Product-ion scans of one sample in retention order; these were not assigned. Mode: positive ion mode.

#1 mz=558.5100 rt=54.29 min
256.318 60
395.672 57
423.703 61
440.717 61
442.678 63
451.692 61
469.656 184
479.690 97
483.669 197
495.761 100
496.694 51
497.670 170
498.721 78
502.513 52
511.695 174
539.734 999
540.715 451
541.620 105

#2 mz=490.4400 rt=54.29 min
95.085 464
97.101 566
102.888 538
135.077 515
222.256 538
274.724 528
376.737 557
472.458 999
473.951 550
476.191 471

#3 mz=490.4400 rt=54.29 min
308.711 53
335.653 44
336.657 52
366.377 52
377.660 47
402.813 92
406.682 56
415.660 40
419.694 65
432.656 180
433.673 168
434.681 204
445.680 85
446.825 42
447.772 59
454.868 63
471.869 184
472.729 999

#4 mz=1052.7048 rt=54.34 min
281.216 34
309.358 164
548.718 519
566.711 49
710.875 67
728.921 36
842.153 21
872.948 139
890.811 171
894.885 20
912.967 24
1010.635 26
1034.960 999

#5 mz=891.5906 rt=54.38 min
290.240 22
548.930 31
583.643 24
605.859 33
607.551 48
631.877 362
650.668 22
746.819 24
758.816 111
759.860 231
760.822 999
761.976 23
831.784 27
832.818 32
834.016 22
860.075 47
873.399 78
874.124 119

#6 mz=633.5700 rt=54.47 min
135.107 77
161.205 93
190.198 53
265.251 46
277.329 39
341.327 61
348.429 999
349.427 399
350.131 47
557.958 37
558.761 229
559.778 228
575.719 43
576.735 79
577.674 240
597.794 36
614.848 36
615.852 309

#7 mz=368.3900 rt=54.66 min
98.112 679
124.079 579
151.154 703
200.250 556
208.906 785
214.140 934
321.668 999
354.437 678

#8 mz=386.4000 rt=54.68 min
97.129 89
159.185 129
242.280 45
311.384 44
325.395 49
342.402 111
368.456 999
372.403 53

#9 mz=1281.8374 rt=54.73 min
524.738 294
646.535 108
666.200 113
696.712 92
758.928 999
762.141 103
784.989 268
787.035 135
862.058 148
894.297 90
917.056 94
989.979 240
991.009 221
1015.194 122
1036.218 131
1170.286 291
1223.407 228
1246.090 100

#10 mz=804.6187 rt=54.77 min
184.105 814
246.141 303
247.143 220
397.431 179
522.424 83
549.670 208
605.859 273
618.665 101
619.822 999
659.873 94
692.875 131
745.556 912
746.776 440
749.527 81
769.279 91
772.839 147
786.872 967
787.998 184

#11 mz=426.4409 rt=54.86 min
113.149 307
144.114 290
184.221 510
186.232 999
207.256 334
261.160 305
297.195 471
312.669 322
321.930 324
352.767 450
370.434 655
397.355 580
404.065 387
417.107 518

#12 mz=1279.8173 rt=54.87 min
446.446 143
522.750 250
543.766 141
599.864 264
699.863 238
704.954 198
720.143 314
759.049 514
785.225 331
786.773 140
989.204 999
1009.172 166
1168.402 246
1175.327 168
1176.342 404
1202.582 163
1210.059 555
1262.998 712

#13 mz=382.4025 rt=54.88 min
71.087 187
194.112 97
195.122 97
210.105 193
289.280 140
295.273 92
313.379 104
322.368 136
323.346 208
327.233 895
347.345 152
365.392 999
366.119 118

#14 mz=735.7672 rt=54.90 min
184.073 573
185.076 55
186.078 31
368.388 999
369.391 938
605.524 21

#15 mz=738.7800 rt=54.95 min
115.122 56
120.966 523
145.997 57
146.981 637
164.008 979
184.073 271
279.267 149
283.202 59
472.745 63
533.494 152
555.471 158
575.501 675
597.483 999
605.551 63
679.465 612
681.579 61
695.458 130
713.491 66

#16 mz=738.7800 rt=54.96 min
164.082 42
597.744 372
615.803 28
679.686 999
682.888 30
694.965 27
695.696 579
720.969 65
721.839 38

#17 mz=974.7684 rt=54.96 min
368.388 92
372.205 23
383.140 61
439.203 411
495.264 999
551.328 474
607.389 76

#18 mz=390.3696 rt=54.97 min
141.857 11
151.933 11
292.299 151
306.179 63
328.732 10
337.740 11
344.422 12
372.361 20
390.370 999

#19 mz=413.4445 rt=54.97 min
96.902 255
103.075 416
106.911 304
126.926 311
156.175 666
157.178 303
208.897 267
212.237 620
213.239 566
226.269 292
240.266 391
241.270 754
296.337 322
358.399 391
358.956 262
359.175 438
395.440 999
397.362 268

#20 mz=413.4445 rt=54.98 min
133.114 86
145.162 111
175.212 112
217.257 116
245.294 180
246.288 87
300.673 142
327.105 92
329.392 103
339.739 195
341.749 114
342.672 107
345.310 92
354.652 112
357.763 377
358.727 459
370.448 999
395.671 747

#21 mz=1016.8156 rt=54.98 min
114.928 49
121.102 64
126.919 55
233.910 55
281.247 968
283.261 116
300.837 50
309.278 999
337.154 64
384.763 54
631.322 53
689.709 65
742.047 55

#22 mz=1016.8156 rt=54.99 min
282.143 396
396.467 374
412.459 330
413.483 282
414.439 416
429.113 285
438.400 286
585.723 336
587.264 339
605.776 433
769.064 280
930.058 321
957.038 389
982.207 347
983.288 278
985.092 786
999.190 999
1000.053 277

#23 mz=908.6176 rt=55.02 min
306.180 428
310.373 182
348.298 278
490.716 238
510.675 180
540.941 160
570.601 165
603.847 742
648.830 312
720.762 158
768.000 158
768.917 172
797.052 264
848.924 234
850.444 153
851.935 999
879.939 728
890.838 848

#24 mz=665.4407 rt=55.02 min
342.340 74
459.506 62
552.682 66
553.601 142
580.688 86
581.704 185
606.762 51
607.727 202
608.639 889
609.615 999
610.530 49
619.906 56
629.854 64
630.851 63
633.007 49
646.862 329
647.814 490
648.792 187

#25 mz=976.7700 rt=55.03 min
95.085 36
109.101 28
281.246 923
309.278 999
369.391 22
439.202 60
440.206 105
441.207 48
495.264 65
496.267 92
497.271 54

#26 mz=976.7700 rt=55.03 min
281.341 136
309.367 205
495.448 30
496.458 42
497.454 22
551.552 98
552.536 192
553.548 115
607.625 387
608.618 999
609.587 809
610.627 30

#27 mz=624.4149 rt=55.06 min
369.389 56
512.512 87
523.690 55
551.631 54
561.863 59
563.583 55
564.628 76
566.706 224
567.680 119
568.522 999
578.734 76
579.545 56
588.803 112
589.718 49
594.864 54
605.836 88
606.811 857
607.744 213

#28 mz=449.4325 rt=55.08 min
123.132 331
137.178 294
141.146 171
151.143 321
155.158 189
169.167 320
179.213 326
183.198 325
193.198 301
197.223 441
207.262 283
211.245 492
221.233 324
225.265 605
239.289 751
309.384 999
430.765 165
432.269 297

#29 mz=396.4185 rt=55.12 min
97.128 59
125.948 163
139.027 58
151.016 91
191.932 65
207.197 71
253.199 93
281.750 151
303.235 60
314.977 169
321.712 71
324.688 122
338.712 213
341.275 999
341.904 108
353.374 147
360.758 167
362.282 121

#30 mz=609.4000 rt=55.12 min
496.477 60
497.456 105
551.587 37
552.571 427
553.518 999
554.378 37
590.841 33
591.782 29

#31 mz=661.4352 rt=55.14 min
203.194 999
203.850 154
549.625 43
605.588 829
642.779 52
643.825 121

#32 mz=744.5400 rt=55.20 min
184.173 139
185.233 23
601.751 88
602.778 135
603.728 999

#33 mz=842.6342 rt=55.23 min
184.124 241
184.792 28
576.664 20
587.809 21
655.855 95
656.889 113
657.813 999
730.883 31
742.976 21
784.064 25
784.901 185
806.994 32
810.859 28
824.874 183
825.864 47

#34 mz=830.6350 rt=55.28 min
184.143 620
246.158 236
247.291 108
535.768 82
575.742 253
644.895 134
645.878 999
647.790 109
689.787 89
718.856 222
743.816 156
771.008 224
771.790 686
772.880 485
795.039 106
798.955 92
812.829 930
814.022 111

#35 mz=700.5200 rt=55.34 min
335.413 157
336.397 231
337.403 140
364.391 875
365.395 999
366.387 465
390.433 105
391.420 107
392.466 71
559.782 36
681.820 231
682.761 374

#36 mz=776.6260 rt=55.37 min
95.085 34
97.101 25
109.101 40
111.117 33
121.100 31
123.117 30
137.133 21
184.073 999
185.077 274
186.077 326
187.081 67
245.226 25
591.533 25

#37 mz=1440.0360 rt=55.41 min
125.000 78
184.073 999
185.077 145
303.904 40
314.736 47
347.117 41
351.119 44
541.769 43
645.146 45
869.757 41
885.118 45
1019.343 43
1195.798 50
1233.606 44
1241.978 41
1263.104 66
1268.440 111
1297.114 72

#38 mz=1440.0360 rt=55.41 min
364.389 129
601.716 999
698.685 348
718.914 42
719.782 99
720.892 117
721.806 85
735.023 25
742.713 984
784.892 69
785.893 39
965.013 138

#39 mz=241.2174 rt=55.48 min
95.116 218
109.124 454
113.144 56
123.157 140
137.143 57
139.180 48
140.178 43
141.142 125
142.182 58
153.163 23
181.179 698
183.211 772
184.153 77
185.177 37
199.164 49
205.261 324
213.268 44
223.268 999

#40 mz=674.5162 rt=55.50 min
336.411 176
364.437 460
365.203 35
390.418 999
391.122 101
533.690 24
617.542 107
618.589 88
655.995 29
656.754 227

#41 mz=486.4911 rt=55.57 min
111.075 52
113.153 61
115.143 999
133.130 56
137.153 47
149.143 52
153.143 35
217.225 49
219.269 37
233.142 59
379.705 35
403.670 34
421.760 42
442.687 64
449.684 190
450.748 110
451.710 83
458.709 50

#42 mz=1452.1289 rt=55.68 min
718.799 999
719.808 340
732.863 110
733.892 60
734.831 631
735.818 251
736.850 21
748.871 127
749.868 46
901.929 35
918.063 80
918.989 40
1393.630 26
1394.591 30

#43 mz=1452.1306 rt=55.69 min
716.798 54
717.867 81
718.802 999
719.797 36
732.808 120
734.776 684
735.812 89
748.772 133
901.866 38
917.859 92
1393.547 64

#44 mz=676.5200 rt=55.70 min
312.377 212
313.375 139
337.355 22
364.375 674
365.382 999
366.380 651
391.390 27
535.719 35
657.782 69
658.797 308

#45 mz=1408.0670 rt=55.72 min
392.744 32
598.939 85
641.863 82
672.656 60
697.012 77
718.934 88
733.349 35
734.859 999
735.869 125
736.739 56
810.246 38
811.087 73
821.389 63
955.249 112
1077.163 41
1094.081 41
1179.468 85
1259.308 33

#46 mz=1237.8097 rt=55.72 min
337.314 254
378.046 156
627.413 175
637.577 173
774.583 208
811.948 202
815.074 318
883.136 263
892.052 491
940.929 534
1035.201 155
1051.889 495
1052.956 165
1126.401 341
1134.221 220
1180.470 435
1206.315 337
1220.493 999

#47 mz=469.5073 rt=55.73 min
110.141 669
111.995 799
141.083 721
148.895 702
164.177 935
185.239 758
217.121 999
314.704 808
324.817 861
366.368 800
407.712 719
415.149 878
452.418 781

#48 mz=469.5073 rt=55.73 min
107.114 184
110.124 268
151.185 226
163.132 329
203.238 234
285.304 539
301.339 168
343.421 328
357.235 143
369.389 217
390.478 243
398.656 161
399.673 216
400.717 278
413.387 999
423.345 264
441.521 284
461.414 506

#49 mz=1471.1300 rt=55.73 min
734.847 529
735.849 999
736.836 680
737.793 88
748.855 85
749.875 166
750.869 111
917.890 26
918.982 66
919.929 52
1411.537 48

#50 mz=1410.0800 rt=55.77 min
690.986 214
691.679 146
692.987 399
702.703 136
718.844 154
732.820 278
734.762 155
735.761 659
736.839 411
784.946 134
807.786 233
811.109 298
813.184 318
819.865 186
858.875 999
859.808 656
1028.905 233
1349.435 152

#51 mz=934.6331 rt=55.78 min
311.378 464
321.877 167
348.379 154
353.690 164
372.430 235
596.060 191
603.732 362
629.613 258
673.813 212
792.390 145
822.971 217
873.915 162
875.095 459
876.047 191
899.868 362
902.969 174
916.554 999
917.445 347

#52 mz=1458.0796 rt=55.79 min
276.995 94
575.800 248
601.598 173
602.868 115
718.028 252
718.752 135
721.802 374
734.759 132
735.959 677
743.977 679
753.938 146
785.912 200
845.804 251
856.639 84
988.476 323
1119.269 259
1378.839 236
1418.683 999

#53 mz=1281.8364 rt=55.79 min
540.829 145
548.677 170
579.697 280
679.516 294
681.639 138
729.607 187
742.815 999
744.972 260
759.483 495
785.902 261
801.189 238
860.774 164
900.467 237
1123.468 173
1188.245 519
1236.755 220
1248.396 147
1264.551 245

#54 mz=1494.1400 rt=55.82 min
734.805 999
735.763 56
748.849 150
758.846 32
759.953 66
760.851 999
761.856 21
774.837 125
917.997 56
944.003 68
1435.574 59

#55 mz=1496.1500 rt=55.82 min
734.843 838
735.841 930
736.813 165
748.834 141
749.851 140
750.869 31
760.874 887
761.858 999
762.846 217
774.884 116
775.879 155
776.886 29
918.023 39
919.020 64
943.930 54
944.940 57
1436.560 91
1437.521 38

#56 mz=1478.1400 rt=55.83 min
717.888 70
718.806 999
719.711 51
732.851 102
734.828 619
735.835 236
736.929 50
742.824 221
743.852 255
744.843 672
748.748 97
758.916 90
760.851 697
761.924 65
774.857 131
917.941 61
944.059 112
1419.568 72

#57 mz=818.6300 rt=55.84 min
184.079 44
631.777 121
632.769 190
633.799 999
634.939 24
706.789 30
760.861 86
800.947 62

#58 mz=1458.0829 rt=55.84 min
716.781 231
718.720 148
720.848 133
721.878 193
722.806 209
723.906 141
734.795 999
735.781 131
736.890 254
737.896 147
738.808 285
739.919 141
742.870 229
750.767 156
782.905 131
783.858 292
784.959 444
804.879 197

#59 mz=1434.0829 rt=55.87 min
717.062 194
717.935 41
718.963 211
719.875 27
730.719 36
731.351 81
735.029 31
760.940 999
761.896 344
762.956 31
844.770 40
908.960 29
925.995 45
1304.419 78
1321.872 31
1375.688 26
1402.294 31
1420.744 32

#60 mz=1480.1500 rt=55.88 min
718.797 987
719.816 999
720.806 208
732.827 82
733.921 124
734.848 166
735.827 116
744.789 225
745.843 234
746.884 72
760.849 627
761.838 717
762.848 199
774.828 114
775.847 148
943.972 70
944.962 108
1420.482 97

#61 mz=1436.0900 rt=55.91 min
716.836 53
717.942 44
718.819 999
719.757 74
720.725 42
732.852 276
733.887 37
735.926 29
761.013 66
761.845 36
762.920 43
810.913 59
858.877 105
859.940 72
884.934 129
885.910 70
901.882 83
1341.713 37

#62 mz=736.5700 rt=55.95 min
124.999 23
184.073 999
185.076 258
186.077 109

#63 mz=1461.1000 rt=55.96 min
308.296 31
309.239 20
620.861 35
716.969 59
718.918 189
719.800 50
742.758 79
743.896 32
744.984 31
760.818 398
761.835 535
762.552 37
811.965 45
884.855 999
885.837 51
925.542 23
1107.328 48

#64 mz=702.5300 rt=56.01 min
95.085 55
109.101 35
135.117 46
163.015 34
184.071 39
254.070 32
292.300 62
293.301 75
311.257 680
312.261 999
313.264 544
390.279 73
391.279 125
392.285 92
428.130 35
495.264 48
564.475 34
599.513 39

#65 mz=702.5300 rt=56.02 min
311.285 117
312.360 176
313.352 81
363.446 26
364.412 28
390.401 567
391.384 999
392.398 646
683.665 74
684.757 267

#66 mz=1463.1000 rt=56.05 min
104.107 129
110.114 66
184.073 999
192.868 66
227.889 75
269.159 68
308.065 516
309.070 92
867.874 67
886.940 68
1113.719 71
1163.068 141
1247.299 97
1261.013 83
1298.000 159
1299.081 168
1367.739 70
1395.272 75

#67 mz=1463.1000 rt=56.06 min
308.201 36
577.687 24
703.954 56
718.910 146
719.956 38
744.846 242
745.871 78
761.073 206
761.935 120
762.901 169
763.885 54
884.871 540
885.818 999
886.876 427
928.107 24
929.040 31
943.007 90
943.905 36

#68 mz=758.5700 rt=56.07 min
184.148 999
281.283 76
310.114 38
321.313 48
337.177 45
480.739 109
506.577 64
552.954 25
579.507 42
646.356 56
699.816 42

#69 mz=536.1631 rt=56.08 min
149.045 463
167.055 180
221.084 102
223.063 98
225.042 36
239.094 62
281.051 525
299.061 999
326.965 26
340.320 34
341.017 69
344.975 205
355.069 23
359.028 159
415.035 444
503.106 31

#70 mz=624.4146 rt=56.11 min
295.343 56
352.966 68
369.384 142
477.184 67
523.716 56
538.802 56
563.901 139
564.930 164
565.951 79
568.622 381
569.448 66
582.052 105
588.944 95
589.826 66
596.932 122
604.916 52
606.761 999
607.642 317

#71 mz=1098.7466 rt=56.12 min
594.895 156
612.844 999
774.300 31
774.991 195
935.796 37
937.006 389
1081.146 67

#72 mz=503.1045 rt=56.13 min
149.044 999
167.055 352
221.084 187
225.043 37
239.094 116
281.050 511
283.031 23
299.061 917
326.965 65
341.017 110
344.975 503
359.027 220
415.035 438

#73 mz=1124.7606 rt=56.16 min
309.351 138
522.642 312
564.768 306
568.994 109
639.015 224
722.666 205
897.106 185
945.153 221
962.972 288
973.115 229
986.543 189
997.053 434
1058.576 156
1079.494 333
1093.643 229
1099.529 127
1107.531 999
1108.445 578

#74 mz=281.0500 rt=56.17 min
95.045 276
103.137 214
125.161 166
140.137 267
157.163 359
183.238 309
197.240 381
197.861 179
205.148 388
206.146 999
209.175 385
236.256 226
265.079 263
266.166 390
266.983 209

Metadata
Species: Homo sapiens
Acquired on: LTQ Orbitrap Velos
Treatment: icMERS-CoV infection
Method: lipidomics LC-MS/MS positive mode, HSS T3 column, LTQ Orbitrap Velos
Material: primary human airway epithelial cells
Time: 24 h
Dataset: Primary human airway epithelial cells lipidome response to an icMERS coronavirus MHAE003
